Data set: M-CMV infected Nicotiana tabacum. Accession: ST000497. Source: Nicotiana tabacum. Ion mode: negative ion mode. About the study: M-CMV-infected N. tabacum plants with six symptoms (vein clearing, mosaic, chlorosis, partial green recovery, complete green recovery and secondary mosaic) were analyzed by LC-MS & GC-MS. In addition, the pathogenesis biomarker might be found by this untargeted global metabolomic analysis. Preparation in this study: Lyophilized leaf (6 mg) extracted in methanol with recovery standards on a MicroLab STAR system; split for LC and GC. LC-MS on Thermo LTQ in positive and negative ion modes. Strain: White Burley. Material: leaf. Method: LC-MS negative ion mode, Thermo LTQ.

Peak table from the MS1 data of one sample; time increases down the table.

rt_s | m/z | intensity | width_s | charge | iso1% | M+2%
135 | 317.8 | 4.5e2 | 3 | - | - | -
135 | 351.2 | 1.5e3 | 3 | - | - | -
135 | 238.1 | 6.2e2 | 2 | - | - | -
135 | 385.2 | 4.1e2 | 5 | - | - | -
136 | 417.3 | 1.6e3 | 3 | - | - | -
136 | 307.2 | 1.3e3 | 3 | - | - | -
136 | 517.0 | 7.2e2 | 4 | - | - | -
136 | 86.2 | 1.4e3 | 10 | - | - | -
136 | 461.2 | 7.5e2 | 2 | - | - | -
136 | 319.2 | 5.5e2 | 4 | - | - | -
136 | 363.2 | 5.1e2 | 15 | - | - | -
137 | 144.2 | 1.6e3 | 91 | - | - | -
137 | 178.2 | 1.1e3 | 6 | - | - | -
137 | 421.1 | 9.5e2 | 4 | - | - | -
137 | 218.1 | 7.8e2 | 3 | - | - | -
137 | 399.9 | 5.9e2 | 3 | - | - | -
137 | 298.2 | 5.5e2 | 6 | - | - | -
137 | 514.3 | 5.0e2 | 7 | - | - | -
137 | 422.2 | 4.4e2 | 3 | - | - | -
138 | 369.1 | 8.8e2 | 3 | - | - | -
138 | 317.2 | 7.8e2 | 4 | - | - | -
138 | 96.1 | 1.2e3 | 23 | - | - | -
138 | 513.2 | 6.2e2 | 9 | - | - | -
138 | 420.5 | 6.0e2 | 5 | - | - | -
139 | 215.1 | 1.1e3 | 3 | - | - | -
139 | 455.2 | 6.2e2 | 2 | - | - | -
139 | 592.3 | 1.3e3 | 2 | 1 | 40 | -
139 | 295.8 | 1.3e3 | 3 | - | - | -
139 | 393.2 | 8.8e2 | 3 | - | - | -
140 | 307.2 | 3.4e3 | 2 | 1 | 14 | -
140 | 295.3 | 7.1e2 | 7 | - | - | -
140 | 374.1 | 4.5e2 | 4 | - | - | -
140 | 279.1 | 3.2e3 | 2 | 1 | 25 | -
140 | 289.2 | 1.2e3 | 2 | - | - | -
140 | 784.2 | 1.0e3 | 2 | - | - | -
140 | 268.1 | 6.8e2 | 3 | - | - | -
140 | 491.1 | 4.8e2 | 6 | - | - | -
141 | 417.3 | 1.7e3 | 3 | 1 | 45 | -
141 | 349.1 | 6.9e2 | 3 | - | - | -
141 | 605.1 | 6.4e2 | 2 | 1 | 63 | -
141 | 439.3 | 5.6e2 | 2 | - | - | -
141 | 407.2 | 4.8e2 | 5 | - | - | -
141 | 354.2 | 4.8e2 | 12 | - | - | -
141 | 447.1 | 4.4e2 | 10 | - | - | -
141 | 388.4 | 5.0e2 | 13 | - | - | -
142 | 160.2 | 7.1e2 | 14 | - | - | -
142 | 450.2 | 6.7e2 | 3 | - | - | -
142 | 526.1 | 3.4e3 | 2 | 1 | 21 | -
142 | 548.2 | 6.1e2 | 3 | - | - | -
143 | 444.1 | 4.1e2 | 7 | - | - | -
144 | 371.2 | 3.1e3 | 2 | 1 | 20 | -
144 | 350.2 | 2.2e3 | 2 | - | - | -
144 | 390.0 | 8.9e2 | 4 | - | - | -
144 | 404.4 | 6.6e2 | 3 | - | - | -
144 | 431.1 | 5.5e2 | 9 | - | - | -
144 | 315.0 | 7.1e2 | 15 | - | - | -
144 | 323.1 | 4.8e2 | 5 | - | - | -
144 | 446.1 | 4.1e2 | 4 | - | - | -
145 | 362.2 | 4.7e2 | 7 | - | - | -
145 | 333.2 | 4.4e2 | 5 | - | - | -
145 | 662.3 | 4.4e2 | 4 | - | - | -
145 | 380.1 | 4.3e2 | 3 | - | - | -
145 | 383.2 | 5.1e2 | 4 | - | - | -
145 | 359.2 | 4.9e2 | 11 | - | - | -
145 | 347.0 | 4.5e2 | 12 | - | - | -
145 | 523.0 | 4.1e2 | 7 | - | - | -
146 | 441.2 | 4.4e2 | 3 | - | - | -
146 | 236.2 | 9.0e2 | 6 | - | - | -
146 | 486.2 | 6.8e2 | 5 | - | - | -
146 | 258.9 | 6.4e2 | 8 | - | - | -
146 | 140.1 | 5.2e2 | 30 | - | - | -
146 | 386.2 | 4.4e2 | 8 | - | - | -
147 | 221.0 | 1.0e3 | 6 | - | - | -
147 | 436.1 | 5.5e2 | 12 | - | - | -
147 | 563.2 | 4.3e2 | 7 | - | - | -
147 | 367.1 | 2.7e3 | 2 | - | - | -
147 | 509.1 | 1.1e3 | 3 | 1 | 26 | 23
147 | 404.1 | 5.2e2 | 4 | - | - | -
147 | 326.7 | 4.1e2 | 4 | - | - | -
148 | 195.0 | 2.2e3 | 3 | - | - | -
148 | 239.0 | 1.2e3 | 11 | - | - | -
148 | 319.5 | 5.4e2 | 7 | - | - | -
148 | 400.2 | 5.0e2 | 5 | - | - | -
148 | 298.1 | 4.6e2 | 5 | - | - | -
148 | 515.0 | 1.7e3 | 3 | 1 | 34 | -
148 | 263.1 | 1.1e3 | 3 | - | - | -
148 | 369.1 | 1.0e3 | 2 | - | - | -
148 | 533.1 | 5.8e2 | 4 | - | - | -
148 | 403.0 | 4.5e2 | 28 | - | - | -
148 | 424.2 | 4.1e2 | 8 | - | - | -
149 | 431.3 | 4.2e2 | 4 | - | - | -
149 | 349.1 | 2.3e3 | 2 | - | - | -
149 | 397.3 | 1.1e3 | 3 | - | - | -
149 | 373.1 | 7.5e2 | 9 | - | - | -
149 | 401.1 | 5.0e2 | 12 | - | - | -
149 | 486.3 | 4.4e2 | 4 | - | - | -
150 | 490.0 | 4.1e2 | 6 | - | - | -
150 | 357.9 | 4.1e2 | 3 | - | - | -
150 | 417.3 | 2.4e3 | 3 | 1 | 26 | -
151 | 178.2 | 9.6e2 | 14 | - | - | -
151 | 521.2 | 8.9e2 | 4 | - | - | -
151 | 606.6 | 4.1e2 | 3 | - | - | -
151 | 706.2 | 1.0e3 | 3 | - | - | -
151 | 522.2 | 6.2e2 | 2 | - | - | -
151 | 430.5 | 4.1e2 | 3 | - | - | -
152 | 389.0 | 2.2e3 | 2 | - | - | -
152 | 416.1 | 1.6e3 | 3 | - | - | -
152 | 393.1 | 1.0e3 | 2 | - | - | -
152 | 375.1 | 9.7e2 | 3 | 1 | 37 | -
152 | 275.1 | 8.9e2 | 4 | - | - | -
152 | 391.1 | 7.8e2 | 4 | - | - | -
152 | 394.2 | 6.5e2 | 3 | - | - | -
152 | 730.1 | 5.3e2 | 4 | - | - | -
152 | 750.9 | 4.8e2 | 4 | - | - | -
152 | 458.8 | 4.4e2 | 6 | - | - | -
152 | 415.1 | 5.8e2 | 9 | - | - | -
152 | 682.5 | 4.3e2 | 4 | - | - | -
153 | 720.4 | 4.5e2 | 4 | - | - | -
153 | 615.4 | 4.4e2 | 6 | 1 | 49 | -
153 | 450.9 | 9.2e2 | 2 | 1 | 30 | -
153 | 379.2 | 4.2e2 | 8 | - | - | -
154 | 327.1 | 8.8e2 | 3 | - | - | -
154 | 714.2 | 8.3e2 | 2 | 1 | 56 | -
154 | 361.3 | 7.0e2 | 2 | - | - | -
154 | 326.3 | 6.8e2 | 3 | - | - | -
154 | 499.5 | 4.6e2 | 5 | - | - | -
154 | 320.5 | 4.6e2 | 4 | - | - | -
154 | 504.4 | 4.4e2 | 3 | - | - | -
154 | 467.3 | 2.8e3 | 2 | - | - | -
154 | 258.7 | 7.1e2 | 8 | - | - | -
154 | 464.9 | 5.0e2 | 3 | - | - | -
154 | 432.3 | 4.7e2 | 3 | - | - | -
154 | 475.3 | 4.5e2 | 4 | - | - | -
154 | 421.0 | 4.1e2 | 3 | - | - | -
155 | 319.9 | 9.8e2 | 2 | - | - | -
155 | 357.2 | 6.0e2 | 3 | - | - | -
155 | 427.2 | 6.3e2 | 4 | - | - | -
156 | 405.1 | 1.0e3 | 3 | 1 | 38 | -
156 | 403.1 | 6.1e2 | 5 | - | - | -
156 | 363.2 | 5.4e2 | 4 | - | - | -
156 | 220.2 | 7.2e2 | 17 | - | - | -
156 | 400.7 | 6.4e2 | 8 | - | - | -
156 | 407.1 | 4.8e2 | 8 | - | - | -
157 | 214.1 | 2.4e3 | 3 | - | - | -
157 | 215.1 | 7.9e2 | 5 | - | - | -
157 | 442.2 | 5.3e2 | 5 | - | - | -
157 | 473.2 | 5.6e2 | 5 | - | - | -
157 | 654.3 | 4.4e2 | 12 | - | - | -
158 | 191.0 | 2.8e3 | 3 | - | - | -
158 | 263.1 | 7.8e2 | 4 | - | - | -
158 | 411.1 | 5.4e2 | 4 | - | - | -
158 | 499.1 | 4.5e2 | 9 | - | - | -
158 | 311.0 | 3.7e3 | 3 | - | - | -
158 | 859.3 | 1.4e3 | 3 | 1 | 50 | -
158 | 355.6 | 9.1e2 | 6 | - | - | -
158 | 342.2 | 7.7e2 | 4 | - | - | -
158 | 438.8 | 7.1e2 | 4 | 1 | 34 | -
158 | 317.8 | 6.0e2 | 14 | - | - | -
158 | 477.2 | 5.9e2 | 3 | - | - | -
158 | 422.1 | 4.5e2 | 3 | - | - | -
159 | 269.1 | 3.7e3 | 3 | - | - | -
159 | 463.2 | 9.2e2 | 2 | - | - | -
159 | 329.0 | 8.6e2 | 3 | - | - | -
159 | 356.1 | 8.2e2 | 6 | - | - | -
159 | 439.0 | 8.2e2 | 4 | 1 | 30 | -
159 | 420.5 | 6.4e2 | 3 | - | - | -
159 | 313.1 | 6.4e2 | 6 | - | - | -
159 | 435.1 | 5.3e2 | 7 | - | - | -
159 | 377.2 | 5.2e2 | 6 | - | - | -
159 | 408.0 | 4.4e2 | 11 | - | - | -
159 | 353.1 | 5.9e2 | 10 | - | - | -
159 | 474.9 | 5.0e2 | 3 | - | - | -
159 | 272.4 | 4.9e2 | 12 | - | - | -
159 | 312.3 | 4.2e2 | 7 | - | - | -
159 | 408.7 | 4.1e2 | 4 | - | - | -
160 | 365.1 | 3.0e3 | 3 | 1 | 18 | -
160 | 341.1 | 5.6e2 | 13 | - | - | -
160 | 364.3 | 5.1e2 | 7 | - | - | -
160 | 461.2 | 4.9e2 | 8 | - | - | -
160 | 559.2 | 4.6e2 | 6 | - | - | -
161 | 275.1 | 2.5e3 | 2 | - | - | -
161 | 214.1 | 2.4e3 | 3 | - | - | -
161 | 417.1 | 1.2e3 | 5 | - | - | -
161 | 467.3 | 9.7e2 | 4 | - | - | -
161 | 453.2 | 7.1e2 | 2 | - | - | -
161 | 482.2 | 6.5e2 | 7 | - | - | -
161 | 385.1 | 5.2e2 | 15 | - | - | -
161 | 324.2 | 5.2e2 | 4 | - | - | -
161 | 358.2 | 5.1e2 | 5 | - | - | -
161 | 414.1 | 4.5e2 | 5 | - | - | -
161 | 454.2 | 5.3e2 | 4 | - | - | -
161 | 437.1 | 4.9e2 | 14 | - | - | -
162 | 619.3 | 7.9e2 | 4 | 1 | 44 | -
162 | 357.0 | 7.2e2 | 7 | - | - | -
162 | 488.3 | 6.9e2 | 3 | - | - | -
162 | 345.1 | 5.1e2 | 14 | - | - | -
162 | 436.5 | 4.3e2 | 7 | - | - | -
162 | 235.1 | 1.4e3 | 3 | - | - | -
162 | 206.2 | 9.4e2 | 7 | - | - | -
162 | 271.1 | 7.1e2 | 4 | - | - | -
162 | 244.3 | 6.5e2 | 3 | - | - | -
162 | 484.4 | 4.2e2 | 6 | - | - | -
162 | 440.5 | 4.1e2 | 6 | - | - | -
163 | 415.2 | 5.6e2 | 6 | - | - | -
163 | 475.2 | 4.8e2 | 6 | - | - | -
163 | 608.9 | 4.8e2 | 4 | - | - | -
163 | 495.1 | 4.7e2 | 7 | - | - | -
163 | 506.3 | 4.5e2 | 3 | - | - | -
164 | 481.2 | 1.4e3 | 8 | - | - | -
164 | 417.2 | 1.3e3 | 3 | - | - | -
164 | 450.1 | 8.8e2 | 3 | - | - | -
164 | 325.1 | 4.7e2 | 14 | - | - | -
164 | 360.6 | 4.3e2 | 4 | - | - | -
165 | 175.1 | 3.5e3 | 2 | 1 | 16 | -
165 | 387.1 | 2.9e3 | 3 | 1 | 27 | -
165 | 320.1 | 1.1e3 | 3 | - | - | -
165 | 258.9 | 6.0e2 | 13 | - | - | -
165 | 409.1 | 5.7e2 | 15 | - | - | -
165 | 321.2 | 5.2e2 | 4 | - | - | -
165 | 350.2 | 4.7e2 | 4 | - | - | -
165 | 367.2 | 1.3e3 | 2 | - | - | -
165 | 471.0 | 7.5e2 | 4 | - | - | -
165 | 316.7 | 6.5e2 | 5 | - | - | -
165 | 351.1 | 6.1e2 | 3 | - | - | -
165 | 424.8 | 5.1e2 | 6 | - | - | -
165 | 421.2 | 4.9e2 | 10 | - | - | -
165 | 497.3 | 4.5e2 | 5 | - | - | -
165 | 430.8 | 4.4e2 | 4 | - | - | -
166 | 347.1 | 6.3e2 | 5 | - | - | -
166 | 210.1 | 5.0e2 | 18 | - | - | -
166 | 413.1 | 4.8e2 | 5 | - | - | -
166 | 338.2 | 4.8e2 | 7 | - | - | -
166 | 323.1 | 4.7e2 | 18 | - | - | -
166 | 326.9 | 4.6e2 | 7 | - | - | -
166 | 587.5 | 4.4e2 | 5 | - | - | -
166 | 449.2 | 1.6e3 | 4 | - | - | -
166 | 291.2 | 4.3e2 | 12 | - | - | -
167 | 684.1 | 9.3e2 | 3 | - | - | -
167 | 500.9 | 7.3e2 | 4 | - | - | -
167 | 670.2 | 4.4e2 | 4 | - | - | -
167 | 472.3 | 2.5e3 | 3 | 1 | 40 | -
167 | 96.2 | 1.2e3 | 15 | - | - | -
167 | 683.2 | 1.1e3 | 4 | - | - | -
167 | 494.2 | 5.4e2 | 4 | - | - | -
168 | 441.0 | 6.5e2 | 3 | - | - | -
168 | 224.1 | 5.9e2 | 9 | - | - | -
168 | 549.1 | 4.8e2 | 5 | - | - | -
168 | 338.9 | 4.3e2 | 18 | - | - | -
168 | 395.1 | 1.4e3 | 3 | - | - | -
168 | 348.9 | 4.8e2 | 3 | - | - | -
168 | 460.4 | 4.8e2 | 8 | - | - | -
168 | 312.7 | 4.6e2 | 6 | - | - | -
168 | 429.2 | 4.4e2 | 12 | - | - | -
168 | 448.3 | 4.3e2 | 5 | - | - | -
168 | 654.1 | 4.2e2 | 9 | - | - | -
168 | 341.0 | 4.1e2 | 3 | - | - | -
169 | 367.1 | 1.2e3 | 4 | - | - | -
169 | 236.9 | 1.1e3 | 14 | - | - | -
169 | 368.2 | 6.3e2 | 5 | - | - | -
169 | 369.1 | 5.5e2 | 9 | - | - | -
169 | 319.8 | 5.5e2 | 6 | - | - | -
169 | 360.1 | 5.1e2 | 6 | - | - | -
169 | 698.1 | 4.7e2 | 6 | 1 | 56 | -
169 | 278.2 | 4.5e2 | 14 | - | - | -
169 | 84.1 | 4.4e2 | 42 | - | - | -
170 | 203.0 | 3.7e3 | 4 | 1 | 21 | -
170 | 160.2 | 1.0e3 | 9 | - | - | -
170 | 474.9 | 7.8e2 | 4 | - | - | -
170 | 767.0 | 6.3e2 | 3 | 1 | 67 | -
170 | 619.3 | 4.7e2 | 4 | - | - | -
170 | 325.0 | 4.3e2 | 6 | - | - | -
170 | 458.3 | 4.3e2 | 19 | - | - | -
170 | 266.5 | 4.3e2 | 5 | - | - | -
170 | 529.7 | 4.3e2 | 5 | - | - | -
170 | 453.3 | 7.7e2 | 4 | - | - | -
170 | 415.2 | 7.3e2 | 3 | - | - | -
170 | 317.5 | 6.0e2 | 8 | - | - | -
170 | 380.9 | 4.7e2 | 7 | - | - | -
171 | 401.1 | 1.1e3 | 4 | - | - | -
171 | 248.1 | 5.2e2 | 5 | - | - | -
171 | 217.1 | 4.9e2 | 5 | - | - | -
171 | 247.0 | 1.2e3 | 3 | - | - | -
171 | 303.2 | 1.1e3 | 3 | 1 | 29 | -
171 | 331.1 | 4.2e2 | 8 | - | - | -
171 | 216.3 | 4.2e2 | 3 | - | - | -
172 | 472.8 | 1.6e3 | 2 | - | - | -
172 | 263.0 | 8.5e2 | 3 | - | - | -
172 | 413.1 | 7.4e2 | 4 | - | - | -
172 | 701.3 | 5.3e2 | 4 | - | - | -
172 | 443.1 | 5.3e2 | 9 | - | - | -
172 | 326.0 | 5.0e2 | 5 | - | - | -
172 | 499.0 | 1.8e3 | 2 | 1 | 24 | -
172 | 455.1 | 5.5e2 | 4 | - | - | -
172 | 391.4 | 4.4e2 | 6 | - | - | -
172 | 714.4 | 4.3e2 | 5 | - | - | -
172 | 434.9 | 4.2e2 | 9 | - | - | -
172 | 394.7 | 4.1e2 | 6 | - | - | -
173 | 228.3 | 1.1e3 | 6 | - | - | -
173 | 414.3 | 7.8e2 | 4 | - | - | -
173 | 190.2 | 7.4e2 | 21 | - | - | -
173 | 314.2 | 6.0e2 | 14 | - | - | -
173 | 836.8 | 4.8e2 | 2 | 1 | 73 | -
173 | 435.2 | 4.5e2 | 4 | - | - | -
173 | 578.9 | 4.1e2 | 3 | - | - | -
173 | 318.6 | 1.2e3 | 10 | - | - | -
173 | 372.4 | 6.4e2 | 3 | - | - | -
173 | 328.1 | 6.1e2 | 3 | - | - | -
173 | 327.1 | 5.8e2 | 4 | - | - | -
173 | 272.9 | 5.8e2 | 18 | - | - | -
174 | 431.0 | 6.3e2 | 4 | - | - | -
174 | 333.1 | 5.9e2 | 4 | - | - | -
174 | 178.2 | 6.6e2 | 3 | - | - | -
174 | 299.2 | 5.6e2 | 12 | - | - | -
174 | 730.2 | 4.3e2 | 4 | - | - | -
175 | 296.0 | 1.6e3 | 3 | - | - | -
175 | 494.4 | 8.4e2 | 4 | - | - | -
175 | 462.1 | 4.5e2 | 4 | - | - | -
175 | 586.4 | 4.4e2 | 3 | - | - | -
175 | 495.0 | 2.3e3 | 2 | - | - | -
175 | 387.2 | 2.2e3 | 3 | - | - | -
175 | 254.5 | 2.1e3 | 50 | - | - | -
175 | 315.0 | 9.3e2 | 28 | - | - | -
175 | 286.3 | 9.2e2 | 5 | - | - | -
175 | 498.3 | 8.7e2 | 5 | - | - | -
175 | 379.5 | 8.4e2 | 4 | - | - | -
175 | 363.2 | 7.6e2 | 4 | - | - | -
175 | 493.2 | 6.7e2 | 3 | - | - | -
175 | 482.3 | 6.6e2 | 10 | - | - | -
175 | 585.6 | 5.5e2 | 2 | - | - | -
175 | 747.5 | 5.0e2 | 2 | - | - | -
175 | 630.0 | 4.5e2 | 3 | - | - | -
175 | 563.1 | 4.3e2 | 6 | - | - | -
176 | 384.2 | 1.1e3 | 3 | - | - | -
176 | 457.2 | 8.8e2 | 3 | - | - | -
176 | 380.3 | 7.6e2 | 2 | - | - | -
176 | 374.1 | 5.9e2 | 8 | - | - | -
176 | 298.3 | 5.7e2 | 6 | - | - | -
176 | 276.2 | 4.6e2 | 4 | - | - | -
176 | 549.3 | 4.4e2 | 9 | - | - | -
176 | 442.0 | 4.3e2 | 5 | - | - | -
176 | 991.1 | 4.2e2 | 5 | - | - | -
176 | 245.9 | 3.5e3 | 2 | - | - | -
176 | 216.2 | 3.2e3 | 3 | - | - | -
176 | 839.1 | 3.2e3 | 2 | 1 | 80 | -
176 | 843.0 | 2.8e3 | 3 | 1 | 34 | -
176 | 439.1 | 2.7e3 | 2 | 1 | 30 | 23
176 | 132.2 | 2.5e3 | 9 | - | - | -
176 | 638.2 | 2.5e3 | 2 | 1 | 42 | -
176 | 261.0 | 2.2e3 | 3 | - | - | -
176 | 826.1 | 1.2e3 | 2 | - | - | -
176 | 300.2 | 1.2e3 | 4 | - | - | -
176 | 378.0 | 1.2e3 | 4 | - | - | -
176 | 238.1 | 1.0e3 | 2 | - | - | -
176 | 845.1 | 9.6e2 | 2 | - | - | -
176 | 305.3 | 9.4e2 | 4 | - | - | -
176 | 644.2 | 8.8e2 | 2 | 1 | 47 | -
176 | 447.2 | 7.4e2 | 2 | - | - | -
176 | 302.2 | 6.6e2 | 4 | - | - | -
176 | 364.3 | 4.7e2 | 10 | - | - | -
176 | 841.1 | 3.7e3 | 2 | 1 | 76 | -
176 | 385.2 | 3.0e3 | 3 | 1 | 29 | -
176 | 855.1 | 2.7e3 | 2 | - | - | -
176 | 857.1 | 2.4e3 | 2 | 1 | 25 | 30
176 | 624.2 | 2.2e3 | 2 | 1 | 18 | -
176 | 640.1 | 2.2e3 | 4 | 1 | 37 | -
176 | 464.2 | 1.8e3 | 2 | - | - | -
176 | 451.2 | 1.4e3 | 3 | - | - | -
176 | 861.1 | 1.1e3 | 1 | - | - | -
176 | 530.4 | 7.3e2 | 3 | - | - | -
176 | 262.4 | 6.8e2 | 4 | - | - | -
176 | 319.6 | 6.6e2 | 2 | - | - | -
176 | 374.4 | 5.9e2 | 3 | - | - | -
177 | 330.2 | 3.6e3 | 2 | - | - | -
177 | 642.2 | 1.4e3 | 3 | 1 | 60 | -
177 | 272.2 | 1.0e3 | 4 | - | - | -
177 | 467.1 | 1.0e3 | 5 | - | - | -
177 | 332.2 | 9.6e2 | 2 | - | - | -
177 | 258.0 | 8.9e2 | 4 | - | - | -
177 | 383.2 | 7.9e2 | 5 | - | - | -
177 | 453.2 | 7.4e2 | 3 | - | - | -
177 | 108.1 | 7.0e2 | 5 | - | - | -
177 | 312.8 | 6.9e2 | 1 | - | - | -
177 | 863.1 | 6.6e2 | 4 | - | - | -
177 | 377.2 | 5.9e2 | 4 | - | - | -
177 | 382.3 | 5.6e2 | 3 | - | - | -
177 | 274.2 | 4.4e2 | 11 | - | - | -
177 | 657.8 | 4.4e2 | 7 | - | - | -
177 | 659.2 | 4.3e2 | 12 | - | - | -
177 | 285.2 | 1.0e3 | 4 | - | - | -
177 | 273.3 | 5.6e2 | 2 | - | - | -
177 | 375.2 | 5.1e2 | 14 | - | - | -
177 | 287.1 | 4.5e2 | 11 | - | - | -
177 | 503.2 | 4.4e2 | 8 | - | - | -
178 | 593.2 | 3.0e3 | 2 | 1 | 31 | 10
178 | 365.6 | 5.0e2 | 6 | - | - | -
178 | 415.3 | 4.9e2 | 2 | - | - | -
178 | 414.3 | 9.9e2 | 2 | - | - | -
178 | 479.2 | 4.1e2 | 6 | - | - | -
178 | 395.2 | 4.1e2 | 6 | - | - | -
179 | 427.0 | 3.3e3 | 2 | 1 | 22 | -
